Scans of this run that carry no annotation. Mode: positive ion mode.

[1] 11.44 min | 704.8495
major, 30-70% at m/z 117.0963 175.1370 380.2494 389.2539 496.3344 525.3563.
dominant, >70% at m/z 409.2701 438.2920 447.2957 467.3128 505.3369 563.3786 621.4215 679.4620.

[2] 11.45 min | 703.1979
major, 30-70% at m/z 117.0960 175.1370 380.2502.
dominant, >70% at m/z 389.2545 409.2711 438.2922 447.2964 467.3132 496.3340 505.3378 525.3541 563.3801 621.4213 679.4633.

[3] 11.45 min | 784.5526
major, 30-70% at m/z 410.2612 467.3109 526.3463 679.4606.
dominant, >70% at m/z 117.0958 157.1261 389.2539 409.2697 439.2831 468.3007 497.3210 505.3385 621.4207 737.5038.

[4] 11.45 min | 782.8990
major, 30-70% at m/z 157.1269 389.2529 410.2611 447.2965 467.3101 468.3046 496.3322 497.3246 505.3406 555.3667 679.4622 737.5071.
dominant, >70% at m/z 117.0964 175.1368.

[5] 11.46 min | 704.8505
major, 30-70% at m/z 175.1367 380.2480 525.3536.
dominant, >70% at m/z 117.0958 389.2542 409.2698 438.2900 447.2959 467.3133 496.3337 505.3365 563.3781 621.4205 679.4627.

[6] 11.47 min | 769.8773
major, 30-70% at m/z 157.1269 175.1363 438.2913 447.2948 475.3100 504.3321 505.3385 533.3480 721.4984.
dominant, >70% at m/z 117.0956 417.2671 446.2880 720.8246 721.1614.

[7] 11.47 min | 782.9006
major, 30-70% at m/z 157.1259 233.1770 438.2895 439.2810 467.3076 468.3059 526.3447 563.3811 621.4208 679.4616 681.4390 737.4982.
dominant, >70% at m/z 117.0957 175.1376.

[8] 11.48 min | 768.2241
major, 30-70% at m/z 438.2904 453.2980 562.3693 621.4189.
dominant, >70% at m/z 117.0957 157.1262 175.1372 417.2666 447.2947 505.3370 533.3516 720.8301 721.1620 721.4953.

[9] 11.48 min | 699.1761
major, 30-70% at m/z 175.1372 233.1788 389.2532 409.2696 496.3341 525.3524 621.4200 679.4615.
dominant, >70% at m/z 117.0959 438.2924 447.2940 467.3111 505.3358 563.3781.

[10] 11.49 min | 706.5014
major, 30-70% at m/z 117.0960 380.2493 525.3537 554.3737 563.3781.
dominant, >70% at m/z 389.2536 409.2697 438.2906 447.2952 467.3119 496.3323 505.3360 621.4195 679.4613.

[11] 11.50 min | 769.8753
major, 30-70% at m/z 505.3348.
dominant, >70% at m/z 117.0962 175.1380 388.2456 438.2929 446.2899 447.2939 475.3089 504.3316 533.3526 562.3738 563.3790 621.4210 737.5021.

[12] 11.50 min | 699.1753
major, 30-70% at m/z 175.1371 233.1778 409.2705 438.2914 467.3119 496.3322 525.3531 679.4598.
dominant, >70% at m/z 117.0955 389.2539 447.2946 505.3365 563.3782 621.4202.

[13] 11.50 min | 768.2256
major, 30-70% at m/z 157.1261 417.2683 463.2905 504.3297 562.3715 563.3759 679.4651.
dominant, >70% at m/z 117.0957 175.1367 446.2881 447.2929 475.3096 505.3331 737.5049.

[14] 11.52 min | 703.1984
major, 30-70% at m/z 117.0957 380.2489 389.2536 467.8138 525.3542 563.3789.
dominant, >70% at m/z 409.2699 438.2910 447.2962 467.3117 496.3332 505.3376 621.4200 679.4631.

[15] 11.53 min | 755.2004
major, 30-70% at m/z 117.0960 409.2704 424.2753 438.2903 447.2968 467.3109 482.3173 482.8190 496.3331 511.3388 706.1514 706.8233 737.5057.
dominant, >70% at m/z 706.4879.

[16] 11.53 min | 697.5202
major, 30-70% at m/z 380.2496 525.3557 563.3781 621.4205 679.4661.
dominant, >70% at m/z 117.0958 175.1376 389.2531 409.2693 438.2921 447.2957 467.3134 496.3344 505.3374.

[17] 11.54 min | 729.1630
trace, <10% at m/z 707.8273 725.5002 725.8320 726.1592.
minor, 10-30% at m/z 707.4923.
major, 30-70% at m/z 706.8228 707.1575.
dominant, >70% at m/z 706.1536 706.4888.

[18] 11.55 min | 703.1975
major, 30-70% at m/z 117.0961 380.2490 467.8135 525.3542.
dominant, >70% at m/z 389.2543 409.2703 438.2918 447.2958 467.3124 496.3335 505.3379 563.3782 621.4207 679.4629.

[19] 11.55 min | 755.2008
major, 30-70% at m/z 117.0960 419.2647 424.2745 438.2923 447.2943 453.2954 467.3112 482.3142 496.3340 511.3399.
dominant, >70% at m/z 679.4649 706.1537 706.4886 706.8240.

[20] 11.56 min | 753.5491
major, 30-70% at m/z 175.1371 409.2701 438.2908 447.2950 511.3402 563.3785 709.4729.
dominant, >70% at m/z 117.0960 424.2755 482.3181 706.1533 706.4886 706.8240 737.5029.

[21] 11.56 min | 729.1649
trace, <10% at m/z 707.8247 725.5010 725.8315 726.1684.
minor, 10-30% at m/z 707.4895.
major, 30-70% at m/z 706.8234 707.1586.
dominant, >70% at m/z 706.1539 706.4877.

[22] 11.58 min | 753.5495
major, 30-70% at m/z 175.1371 419.2646 438.2907 447.2969 453.2970 482.3171 679.4639 706.8223 709.4753 737.5070.
dominant, >70% at m/z 117.0962 467.3120 706.1561 706.4888.

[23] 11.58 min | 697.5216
major, 30-70% at m/z 117.0961 175.1369 233.1788 380.2505 389.2554 525.3558 563.3780 621.4199.
dominant, >70% at m/z 409.2706 438.2921 447.2939 467.3117 496.3326 505.3383.

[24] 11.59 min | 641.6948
major, 30-70% at m/z 117.0955 389.2448 438.2925 467.8056 496.8350 576.3890 621.4206 639.3950.
dominant, >70% at m/z 409.2736 447.2916 467.3121 496.3370 505.3326 525.3589.

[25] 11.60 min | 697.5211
major, 30-70% at m/z 175.1370 496.3340 525.3528 563.3792 621.4212 679.4598.
dominant, >70% at m/z 117.0958 380.2477 389.2524 409.2694 438.2906 447.2935 467.3111 505.3372.

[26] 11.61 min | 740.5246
major, 30-70% at m/z 117.0967 175.1369 431.2830 433.2815 438.2896 447.2933 460.3020 467.3112 489.3236 518.3447 720.8288 721.4982 737.5030.
dominant, >70% at m/z 721.1635.

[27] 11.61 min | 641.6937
major, 30-70% at m/z 331.2105 349.1876 389.2491 418.2599 438.2910 438.7955 496.3315 496.8340.
dominant, >70% at m/z 409.2709 447.2886 467.3134 518.3496 525.3589 554.3692.

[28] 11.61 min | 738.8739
major, 30-70% at m/z 175.1371 433.2789 438.2886 447.2965 460.2991 489.3273 563.3774 679.4614 720.8276.
dominant, >70% at m/z 117.0964 431.2812 735.5007 735.8395 736.1700.

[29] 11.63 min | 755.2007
major, 30-70% at m/z 409.2684 467.3121 621.4175.
dominant, >70% at m/z 117.0956 395.2524 424.2729 438.2896 447.2931 453.2942 482.3157 511.3370 540.3591 706.4858 737.5031.

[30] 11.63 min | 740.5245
major, 30-70% at m/z 175.1366 409.2680 447.2933 489.3221 518.3444 621.4195 679.4601.
dominant, >70% at m/z 117.0956 431.2841 438.2875 460.3017 467.3105 723.4851 737.4988.

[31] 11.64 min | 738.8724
major, 30-70% at m/z 409.2718.
dominant, >70% at m/z 117.0956 175.1355 389.2534 431.2811 438.2904 447.2935 460.3009 467.3104 489.3248 496.3317 505.3346 518.3448 679.4587.

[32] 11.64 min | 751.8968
dominant, >70% at m/z 117.0961 409.2683 419.2622 424.2737 438.2903 447.2939 453.2946 467.3109 482.3134 496.3324 511.3369 540.3545 679.4590 737.5025.

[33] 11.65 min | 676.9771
major, 30-70% at m/z 133.0897 157.1260 447.2889 497.3185 533.3478 548.3643.
dominant, >70% at m/z 117.0960 175.1358 439.2810 461.2895 511.3316 584.3832 674.7019 674.9507.

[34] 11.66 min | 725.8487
minor, 10-30% at m/z 380.2473 389.2522 409.2694 438.2917 447.2954 467.3098 496.3326 505.3389 621.4191 679.4609 707.1554.
major, 30-70% at m/z 706.8191.
dominant, >70% at m/z 706.1522 706.4867.

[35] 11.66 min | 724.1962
minor, 10-30% at m/z 409.2708 438.2878 447.2962 496.3340 621.4178 679.4622 706.8236 722.1640.
major, 30-70% at m/z 706.1515 706.4868 720.8262 721.4958 721.8293.
dominant, >70% at m/z 721.1624.

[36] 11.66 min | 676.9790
major, 30-70% at m/z 453.2978 475.3122 674.7075.
dominant, >70% at m/z 115.0814 157.1290 175.1350 446.2895 447.2880 482.3151 497.3248 505.3201 511.3372 555.3622 674.4460.

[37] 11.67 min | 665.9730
major, 30-70% at m/z 117.0952 133.0896 438.2938 467.3087 475.3044 504.3273 511.3376 533.3462 555.3640 664.1945.
dominant, >70% at m/z 226.9555 663.4383 663.6907 663.9400.

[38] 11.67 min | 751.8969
major, 30-70% at m/z 175.1371 395.2560 419.2629 424.2744 447.2948 511.3382 540.3586 726.1688.
dominant, >70% at m/z 117.0954 409.2703 453.2952 467.3089 482.3155 725.8314.

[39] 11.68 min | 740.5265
major, 30-70% at m/z 389.2527 402.2614 433.2816 496.3365.
dominant, >70% at m/z 117.0964 409.2699 431.2832 438.2915 447.2963 460.3032 467.3114 489.3250 518.3462 737.5021.

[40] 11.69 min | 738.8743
dominant, >70% at m/z 117.0959 175.1373 431.2837 433.2810 438.2917 447.2972 460.3046 467.3118 489.3252 496.3340 518.3468 621.4197 679.4628 723.4882.

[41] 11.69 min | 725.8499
major, 30-70% at m/z 380.2520 409.2721 447.2965 467.3119 496.3335 505.3369 525.3542 563.3787 621.4197 679.4606 706.8249.
dominant, >70% at m/z 438.2915 706.1542 706.4877.

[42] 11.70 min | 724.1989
major, 30-70% at m/z 409.2705 438.2910 447.2950 467.3124 496.3316 505.3392 563.3809 621.4207 679.4635 706.1545 706.4868 720.8298 721.4954.
dominant, >70% at m/z 721.1635.

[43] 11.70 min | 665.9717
major, 30-70% at m/z 391.2311 497.3297.
dominant, >70% at m/z 117.0950 175.1358 226.9550 417.2702 446.2855 496.3300 505.3386 519.3377 526.3437 533.3497 663.4402 663.6993.

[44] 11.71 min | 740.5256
dominant, >70% at m/z 117.0961 402.2632 409.2708 431.2833 438.2906 447.2951 460.3048 467.3119 489.3246 496.3348 518.3470 679.4622 723.4901 737.5045.

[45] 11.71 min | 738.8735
dominant, >70% at m/z 117.0959 175.1375 409.2727 431.2842 438.2924 447.2959 460.3056 467.3114 489.3253 563.3797 621.4225 665.4480 679.4639 723.4893.

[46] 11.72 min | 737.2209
major, 30-70% at m/z 117.0963 665.4504 679.4631 723.4901.
dominant, >70% at m/z 402.2646 409.2700 431.2858 438.2912 460.3036 467.3137 489.3251 496.3359 518.3494 547.3694.

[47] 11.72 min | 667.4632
minor, 10-30% at m/z 175.1361 388.2466 395.2531 439.2831 461.3010 505.3376 533.3556 569.3811.
major, 30-70% at m/z 99.0848 117.0953 438.2933 446.2912 482.3203.
dominant, >70% at m/z 665.9608.

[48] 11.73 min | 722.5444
major, 30-70% at m/z 117.0964 380.2507 505.3376 525.3551 554.3782 563.3790 621.4224.
dominant, >70% at m/z 389.2554 409.2712 438.2927 447.2961 467.3138 496.3340 679.4651.

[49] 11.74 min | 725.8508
major, 30-70% at m/z 117.0959 380.2488 389.2538 467.8129 505.3368 525.3535 563.3778 621.4203.
dominant, >70% at m/z 409.2705 438.2912 447.2949 467.3118 496.3319 679.4627.

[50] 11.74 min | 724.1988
major, 30-70% at m/z 117.0955 175.1375 380.2483 389.2534 505.3361 525.3542 563.3786.
dominant, >70% at m/z 409.2707 438.2906 447.2949 467.3121 496.3323 621.4184 679.4614.

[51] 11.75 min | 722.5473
major, 30-70% at m/z 117.0961 380.2491 389.2518 505.3374 525.3541 554.3740 563.3799.
dominant, >70% at m/z 409.2700 438.2908 447.2946 467.3120 496.3326 621.4189 679.4620.

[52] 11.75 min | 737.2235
major, 30-70% at m/z 402.2627 433.2775 679.4622 723.4881.
dominant, >70% at m/z 117.0953 409.2698 431.2838 438.2905 447.2938 460.3039 467.3114 489.3217 496.3325 518.3455.

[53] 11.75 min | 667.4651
minor, 10-30% at m/z 133.0898 424.2713 447.2926 467.3123.
major, 30-70% at m/z 395.2551 438.2863 467.8161 496.3326 518.3425 525.3513 540.3537 554.3752 621.4134.
dominant, >70% at m/z 665.9586.

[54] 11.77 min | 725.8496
major, 30-70% at m/z 117.0956 380.2495 389.2540 467.8129 505.3358 525.3525 563.3767 621.4200.
dominant, >70% at m/z 409.2693 438.2914 447.2943 467.3114 496.3322 679.4621.

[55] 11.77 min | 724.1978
major, 30-70% at m/z 117.0960 380.2478 389.2538 525.3526 554.3745 563.3777.
dominant, >70% at m/z 409.2696 438.2898 447.2957 467.3109 496.3328 505.3369 621.4193 679.4622.

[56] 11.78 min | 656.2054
major, 30-70% at m/z 389.2583 391.2328 395.2535 461.2972 475.2990 519.3381 541.3505.
dominant, >70% at m/z 117.0952 133.0919 417.2665 482.3165 482.8232 504.3315 584.3862.

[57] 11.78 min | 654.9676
major, 30-70% at m/z 410.2592 518.3464.
dominant, >70% at m/z 117.0971 157.1249 402.2628 419.2640 439.2890 468.2977 475.3128 497.3224 504.3317 547.3692 652.4316 652.6869.

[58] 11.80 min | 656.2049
major, 30-70% at m/z 446.2877.
dominant, >70% at m/z 388.2415 395.2555 403.2506 424.2736 439.2805 453.2961 467.3087 482.3165 496.3340 497.3254 511.3398 525.3558 540.3568.

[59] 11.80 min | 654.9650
major, 30-70% at m/z 115.0794 133.0931 403.2552 410.2602 461.2946 482.3190 540.3577 563.3710 569.3871 652.6853.
dominant, >70% at m/z 117.0967 496.3341 511.3410 525.3594.

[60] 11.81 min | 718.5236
major, 30-70% at m/z 380.2511 525.3549.
dominant, >70% at m/z 117.0959 175.1381 389.2543 409.2715 438.2925 447.2951 467.3131 496.3354 505.3384 563.3809 621.4214 679.4630.

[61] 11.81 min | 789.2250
major, 30-70% at m/z 99.0854 117.0963 175.1369 409.2711 417.2672 446.2864 447.2969 467.3117 504.3297 725.8403 737.5060 740.1791 740.8474.
dominant, >70% at m/z 740.5137.

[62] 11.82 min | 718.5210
major, 30-70% at m/z 380.2504 525.3535.
dominant, >70% at m/z 117.0960 175.1371 389.2524 409.2705 438.2910 447.2960 467.3139 496.3328 505.3377 563.3802 621.4205 679.4631.

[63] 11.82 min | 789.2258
major, 30-70% at m/z 446.2896 725.4948.
dominant, >70% at m/z 117.0959 157.1266 438.2927 447.2948 475.3105 496.3353 504.3323 562.3729 725.8350 740.1758 740.5153 740.8478.

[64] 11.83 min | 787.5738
major, 30-70% at m/z 504.3270 505.3412 525.3586 591.3961 740.1784.
dominant, >70% at m/z 117.0956 157.1269 175.1374 417.2679 438.2884 446.2855 447.2916 475.3089 740.5181.

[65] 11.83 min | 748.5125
trace, <10% at m/z 727.1716 744.8477 745.1816.
minor, 10-30% at m/z 726.8398.
major, 30-70% at m/z 726.1714 726.5035.
dominant, >70% at m/z 725.5010 725.8352.

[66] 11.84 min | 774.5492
minor, 10-30% at m/z 409.2708 419.2648 424.2769 453.2957 467.3143 482.3164 496.3344 505.3367 511.3402 679.4669.
major, 30-70% at m/z 726.5010.
dominant, >70% at m/z 725.5015 725.8365 726.1724.

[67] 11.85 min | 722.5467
major, 30-70% at m/z 380.2496 389.2534 467.8140 505.3368 525.3531 554.3749 563.3801.
dominant, >70% at m/z 409.2700 438.2908 447.2954 467.3117 496.3331 621.4198 679.4620.

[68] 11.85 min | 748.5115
trace, <10% at m/z 727.1730 744.8439 745.1813 745.5099 745.8489.
minor, 10-30% at m/z 726.8358.
major, 30-70% at m/z 726.1702 726.5052.
dominant, >70% at m/z 725.4999 725.8352.

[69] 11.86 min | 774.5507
minor, 10-30% at m/z 525.3547.
major, 30-70% at m/z 117.0957 395.2545 424.2739 438.2899 453.2982 467.3091 482.3165 511.3387 540.3582 726.1720 726.5075.
dominant, >70% at m/z 725.4994 725.8365.

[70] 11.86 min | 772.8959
minor, 10-30% at m/z 409.2708 419.2643 424.2757 709.4741 767.5186.
major, 30-70% at m/z 117.0956 438.2907 453.2944 467.3135 482.3178 726.1732 726.5023.
dominant, >70% at m/z 725.5024 725.8363.

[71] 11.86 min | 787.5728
dominant, >70% at m/z 117.0961 157.1264 389.2555 409.2688 438.2907 446.2899 447.2951 475.3113 504.3301 533.3531 562.3730 621.4215 725.4990 740.1793.

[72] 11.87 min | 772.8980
major, 30-70% at m/z 117.0949 175.1352 395.2557 424.2744 438.2887 453.2958 467.3149 482.3173 511.3374 540.3584 709.4703 726.1660.
dominant, >70% at m/z 725.5018 725.8330.

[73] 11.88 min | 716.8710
major, 30-70% at m/z 117.0955 175.1366 389.2554 409.2705 438.2918 447.2954 467.3103 496.3325 505.3356 525.3546 714.4788 714.9811 715.2290.
dominant, >70% at m/z 714.7307.

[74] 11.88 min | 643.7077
major, 30-70% at m/z 460.3000 482.3145 490.3130 497.3211 605.4137.
dominant, >70% at m/z 115.0789 380.2539 402.2635 438.2793 467.3074 525.3564 640.4071 640.9119 641.4178.

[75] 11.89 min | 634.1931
minor, 10-30% at m/z 431.2852 438.2836 446.2849 504.3344 525.3544 555.3591 569.3711 632.4092.
major, 30-70% at m/z 158.9689 482.3177 630.9154 631.1752 631.4008.
dominant, >70% at m/z 226.9537.

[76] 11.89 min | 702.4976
major, 30-70% at m/z 87.0486 99.0844 117.0956 380.2518 446.2845 468.2992 541.3449 679.4564 698.9589 699.4661 699.9735 700.2145.
dominant, >70% at m/z 226.9559 525.3547.

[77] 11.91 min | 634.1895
minor, 10-30% at m/z 389.2562 409.2691 461.3008 467.3118 496.3283 504.8320.
major, 30-70% at m/z 158.9686 417.2651 438.2951 447.2890 460.3047 482.3191.
dominant, >70% at m/z 226.9560 631.4062.

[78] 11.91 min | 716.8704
minor, 10-30% at m/z 175.1373 621.4198.
major, 30-70% at m/z 117.0954 380.2501 389.2523 409.2704 438.2914 447.2949 467.3116 496.3303 714.4752 714.9799 715.2308.
dominant, >70% at m/z 714.7307.

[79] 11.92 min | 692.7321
major, 30-70% at m/z 175.1367 226.9551 403.2546 468.3018 475.3046 483.3097 577.3805 639.3997 657.4330.
dominant, >70% at m/z 133.0910 410.2616 689.2079 689.4628 689.7149.

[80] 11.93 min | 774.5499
major, 30-70% at m/z 395.2549 679.4579 767.5125.
dominant, >70% at m/z 117.0955 409.2698 424.2763 438.2916 453.2965 467.3134 482.3169 511.3378 725.4985 725.8362 726.1711.

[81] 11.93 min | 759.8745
major, 30-70% at m/z 175.1370 431.2830 438.2883 447.2946 467.3102 496.3342 679.4583 737.4979 740.8463.
dominant, >70% at m/z 409.2730 460.3056 489.3256 740.1752 740.5092.

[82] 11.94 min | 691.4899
major, 30-70% at m/z 117.0957 175.1370 177.1166 226.9518 388.2458 410.2563 439.2787 483.3080 511.3347 635.4200 688.9641.
dominant, >70% at m/z 216.9266 689.2150 689.4493.

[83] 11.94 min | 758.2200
major, 30-70% at m/z 175.1371 375.2378 431.2832 433.2795 491.3200 518.3441 547.3677 621.4177 755.5169.
dominant, >70% at m/z 117.0959 460.3020 489.3229 496.3301 755.1888.

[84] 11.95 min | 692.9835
major, 30-70% at m/z 99.0857 117.0962 226.9543 417.2691 446.2803 468.3002 475.3088 490.3174 526.3466 569.3782 577.3769 689.4561 689.7145.
dominant, >70% at m/z 691.4677.

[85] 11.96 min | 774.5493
major, 30-70% at m/z 117.0962 395.2546 409.2702 424.2722 467.3118 496.3349 540.3589 725.4991 737.5034.
dominant, >70% at m/z 438.2925 453.2954 482.3163 511.3382 725.8332.

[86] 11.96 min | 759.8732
major, 30-70% at m/z 175.1380 525.3530 547.3653 723.4854.
dominant, >70% at m/z 117.0960 409.2704 431.2814 438.2907 447.2954 460.3053 467.3156 489.3250 496.3318 518.3470.

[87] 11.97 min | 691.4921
major, 30-70% at m/z 226.9538 497.3256 599.3961 628.4097 671.4547 689.7070.
dominant, >70% at m/z 117.0959 519.3370 533.3516 577.3729 670.9474 688.9655 689.2098 689.4587.

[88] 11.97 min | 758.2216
major, 30-70% at m/z 723.4874.
dominant, >70% at m/z 117.0947 175.1364 186.1286 402.2624 409.2710 438.2939 447.2964 460.3049 467.3110 489.3192 665.4471 679.4610 737.5048.

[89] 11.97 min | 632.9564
major, 30-70% at m/z 158.9673 380.2519 403.2528 409.2694 432.2732 438.2936 461.2976 467.3069 496.3355 518.3436 548.3580 554.3734 631.4126.
dominant, >70% at m/z 226.9553.

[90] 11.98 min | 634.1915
minor, 10-30% at m/z 403.2502 424.2764 496.3300.
major, 30-70% at m/z 158.9681 380.2464 432.2721 438.2917 438.7895 467.3080 525.3533 551.3395 612.4145 631.4056.
dominant, >70% at m/z 226.9557.

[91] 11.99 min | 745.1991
minor, 10-30% at m/z 117.0950 389.2546 409.2686 438.2895 447.2939 467.8125 496.3311 525.3528 726.5046 737.5059.
major, 30-70% at m/z 467.3116 726.1685.
dominant, >70% at m/z 725.4990 725.8331.

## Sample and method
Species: Mus musculus
Mass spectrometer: impact
Sample: method: LC-MS C18 positive ESI, maXis Impact; infection phase: post; treatment: Trypanosoma cruzi infection (CL+Luc); extract: 50% methanol; time: day 28 post-infection; material: feces; health: Chagas disease (infected); latitude and longitude as deposited: 32.84 N, 117.26 W
MassIVE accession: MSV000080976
